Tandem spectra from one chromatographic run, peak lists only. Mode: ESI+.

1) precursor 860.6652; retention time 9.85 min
"m/z","Relative intensity"
"97.098","206"
"109.099","228"
"117.091","190"
"121.070","212"
"133.081","674"
"177.107","209"
"184.072","999"
"219.122","200"
"221.141","203"
"253.292","212"
"265.168","287"
"265.990","275"
"269.015","209"
"280.297","347"
"283.998","406"
"339.182","203"
"493.336","203"
"574.135","194"
"579.527","253"
"602.514","340"
"666.469","228"
"685.544","200"
"725.558","397"
"798.508","212"
"806.655","203"
"844.714","197"
"856.712","206"
"860.666","250"

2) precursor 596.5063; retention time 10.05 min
"m/z","Relative intensity"
"93.068","117"
"97.104","144"
"111.116","119"
"133.082","126"
"140.046","140"
"141.161","121"
"142.934","112"
"161.100","137"
"184.069","362"
"187.170","144"
"194.119","151"
"203.095","117"
"282.221","156"
"282.324","124"
"309.323","286"
"310.310","999"
"310.372","151"
"311.312","211"
"312.312","231"
"327.366","117"
"328.194","174"
"328.340","140"
"356.352","128"
"377.966","119"
"384.292","121"
"396.297","126"
"594.397","158"
"594.451","133"

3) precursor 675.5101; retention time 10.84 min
"m/z","Relative intensity"
"80.944","130"
"81.066","127"
"87.042","135"
"172.111","147"
"189.114","140"
"192.221","185"
"216.918","175"
"283.133","150"
"313.267","120"
"336.218","272"
"338.856","155"
"361.266","127"
"389.229","130"
"391.240","185"
"436.385","130"
"453.357","147"
"475.330","117"
"537.503","137"
"615.060","167"
"615.511","250"
"616.476","145"
"617.516","245"
"672.428","147"
"672.489","292"
"672.575","150"
"672.638","145"
"673.502","205"
"675.514","999"

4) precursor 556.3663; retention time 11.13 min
"m/z","Relative intensity"
"87.045","627"
"89.058","489"
"102.079","819"
"133.078","617"
"135.007","691"
"166.099","872"
"195.068","595"
"197.072","701"
"221.146","638"
"282.973","670"
"300.281","553"
"313.176","744"
"322.353","478"
"327.208","999"
"328.190","542"
"330.933","617"
"330.965","478"
"340.321","468"
"350.812","468"
"366.316","617"
"383.318","553"
"416.347","542"
"417.362","489"
"458.409","691"
"485.373","819"
"511.385","500"
"515.367","542"
"516.414","638"

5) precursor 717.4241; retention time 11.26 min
"m/z","Relative intensity"
"95.083","146"
"124.121","142"
"151.109","127"
"153.129","142"
"166.088","131"
"174.152","125"
"181.152","165"
"181.194","123"
"184.070","150"
"257.159","142"
"303.147","125"
"307.123","129"
"309.185","121"
"331.686","125"
"419.224","125"
"420.246","131"
"442.156","138"
"475.299","140"
"477.322","134"
"497.279","999"
"498.284","430"
"537.266","123"
"575.506","363"
"577.525","344"
"589.472","123"
"605.547","127"
"657.512","194"
"717.424","169"

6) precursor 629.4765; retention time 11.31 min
"m/z","Relative intensity"
"99.073","99"
"103.042","123"
"107.084","134"
"119.087","92"
"121.100","108"
"127.119","108"
"162.042","99"
"179.142","118"
"190.020","123"
"215.173","93"
"226.215","142"
"239.155","97"
"261.207","120"
"264.270","103"
"277.211","110"
"313.278","134"
"317.210","162"
"340.281","92"
"351.248","142"
"374.232","196"
"379.304","97"
"387.267","101"
"425.421","108"
"492.339","108"
"493.275","120"
"591.406","92"
"627.437","93"
"629.479","999"

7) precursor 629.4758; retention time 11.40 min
"m/z","Relative intensity"
"133.085","60"
"176.062","64"
"209.152","75"
"216.921","72"
"251.053","56"
"267.280","61"
"270.246","68"
"277.218","77"
"279.211","79"
"284.262","52"
"291.188","60"
"298.153","56"
"317.214","125"
"318.211","106"
"327.252","65"
"339.295","73"
"340.296","52"
"349.240","57"
"373.234","64"
"415.246","54"
"465.317","69"
"528.996","66"
"571.135","56"
"585.525","61"
"626.414","55"
"626.523","80"
"626.613","52"
"629.474","999"

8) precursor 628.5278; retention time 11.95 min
"m/z","Relative intensity"
"120.077","142"
"121.100","269"
"124.083","198"
"126.106","169"
"153.126","142"
"163.107","152"
"181.157","186"
"183.156","152"
"233.222","252"
"234.226","206"
"239.242","152"
"240.236","166"
"261.220","145"
"279.238","272"
"313.270","999"
"314.272","289"
"319.225","470"
"353.262","309"
"375.251","306"
"404.392","149"
"467.383","262"
"575.504","198"
"585.528","181"
"591.502","387"
"592.500","198"
"593.497","193"
"594.514","147"
"625.145","145"

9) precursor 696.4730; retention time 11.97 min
"m/z","Relative intensity"
"100.117","147"
"135.111","123"
"175.147","149"
"198.862","130"
"213.065","161"
"215.127","125"
"226.950","137"
"229.194","130"
"235.185","140"
"314.070","121"
"419.233","144"
"455.201","298"
"456.205","213"
"511.258","275"
"512.266","196"
"567.321","331"
"568.329","189"
"569.331","159"
"577.518","130"
"580.522","142"
"598.598","140"
"623.381","999"
"624.388","348"
"631.481","144"
"645.371","163"
"680.463","125"
"693.616","135"
"694.628","204"

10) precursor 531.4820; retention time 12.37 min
"m/z","Relative intensity"
"150.101","109"
"162.060","81"
"162.106","137"
"184.987","116"
"187.069","88"
"192.039","79"
"200.947","89"
"200.970","98"
"201.088","89"
"213.125","114"
"222.964","77"
"239.137","82"
"242.277","100"
"255.247","107"
"279.230","103"
"283.254","202"
"284.268","84"
"295.156","86"
"325.097","89"
"327.186","84"
"333.331","84"
"352.844","91"
"381.778","88"
"524.732","84"
"528.510","79"
"529.366","82"
"529.558","81"
"531.483","999"

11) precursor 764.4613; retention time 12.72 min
"m/z","Relative intensity"
"90.980","112"
"96.916","104"
"137.021","110"
"137.059","114"
"141.162","104"
"151.041","134"
"158.964","480"
"159.962","110"
"164.008","116"
"184.071","999"
"185.071","242"
"226.950","609"
"227.956","110"
"230.248","126"
"313.268","108"
"354.276","154"
"418.244","120"
"440.373","128"
"455.409","104"
"467.379","104"
"508.406","106"
"604.512","140"
"605.569","116"
"625.515","228"
"627.552","150"
"723.516","130"
"761.520","112"
"762.608","106"

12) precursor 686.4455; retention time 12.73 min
"m/z","Relative intensity"
"97.102","87"
"133.080","88"
"137.091","75"
"179.175","81"
"202.116","72"
"222.158","80"
"282.278","99"
"285.238","81"
"286.243","85"
"312.294","77"
"317.199","70"
"414.751","119"
"459.269","85"
"509.450","70"
"533.366","62"
"553.360","78"
"559.066","75"
"560.431","80"
"560.498","999"
"560.546","136"
"560.584","151"
"561.508","232"
"589.475","101"
"591.543","67"
"625.056","85"
"682.509","114"
"682.707","80"
"684.666","91"

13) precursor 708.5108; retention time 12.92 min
"m/z","Relative intensity"
"116.079","194"
"180.895","143"
"184.070","438"
"199.185","111"
"226.951","131"
"256.058","155"
"268.061","118"
"269.250","111"
"302.007","111"
"354.228","111"
"409.332","111"
"439.212","134"
"451.899","111"
"495.261","736"
"496.266","378"
"551.334","847"
"552.339","157"
"556.522","127"
"592.545","113"
"603.834","122"
"607.391","909"
"608.393","542"
"639.492","212"
"648.644","118"
"663.457","999"
"664.444","559"
"665.455","155"
"705.445","187"

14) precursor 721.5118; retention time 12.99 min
"m/z","Relative intensity"
"167.137","35"
"184.072","65"
"186.082","36"
"203.127","46"
"226.956","46"
"257.033","37"
"261.172","36"
"278.280","39"
"495.268","55"
"542.492","39"
"551.334","114"
"564.568","32"
"576.510","61"
"577.514","49"
"578.522","50"
"600.578","42"
"607.400","139"
"608.398","47"
"608.585","37"
"626.536","32"
"661.534","56"
"663.454","93"
"666.482","33"
"685.438","999"
"685.721","36"
"686.554","35"
"690.137","32"
"718.557","34"

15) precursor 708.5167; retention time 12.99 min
"m/z","Relative intensity"
"86.110","46"
"160.096","58"
"184.071","53"
"185.077","62"
"200.963","53"
"273.193","68"
"342.922","56"
"362.755","47"
"383.146","49"
"387.466","49"
"439.206","67"
"495.271","491"
"496.274","148"
"533.200","60"
"551.332","721"
"552.334","358"
"553.335","228"
"582.847","53"
"607.395","761"
"608.398","446"
"609.397","126"
"663.382","58"
"663.455","999"
"664.459","361"
"665.470","71"
"705.483","68"
"706.624","47"
"708.516","123"

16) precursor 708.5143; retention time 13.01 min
"m/z","Relative intensity"
"125.091","50"
"184.072","79"
"184.980","42"
"338.331","55"
"389.133","52"
"439.199","125"
"459.160","51"
"462.882","60"
"495.265","415"
"496.268","318"
"497.278","48"
"538.283","43"
"550.924","47"
"551.331","882"
"552.334","392"
"553.334","198"
"553.933","52"
"605.581","43"
"607.394","999"
"608.397","344"
"609.397","119"
"609.888","44"
"663.160","46"
"663.455","574"
"664.464","275"
"665.459","72"
"666.474","57"
"708.517","51"

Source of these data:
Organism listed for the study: Homo sapiens
Mass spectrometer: maXis
Preparation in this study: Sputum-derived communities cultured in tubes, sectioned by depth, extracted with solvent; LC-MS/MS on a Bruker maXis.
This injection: material: sputum culture section; treatment: untreated
Data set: 3D WinCF Tubes
Keywords: cystic fibrosis
Repository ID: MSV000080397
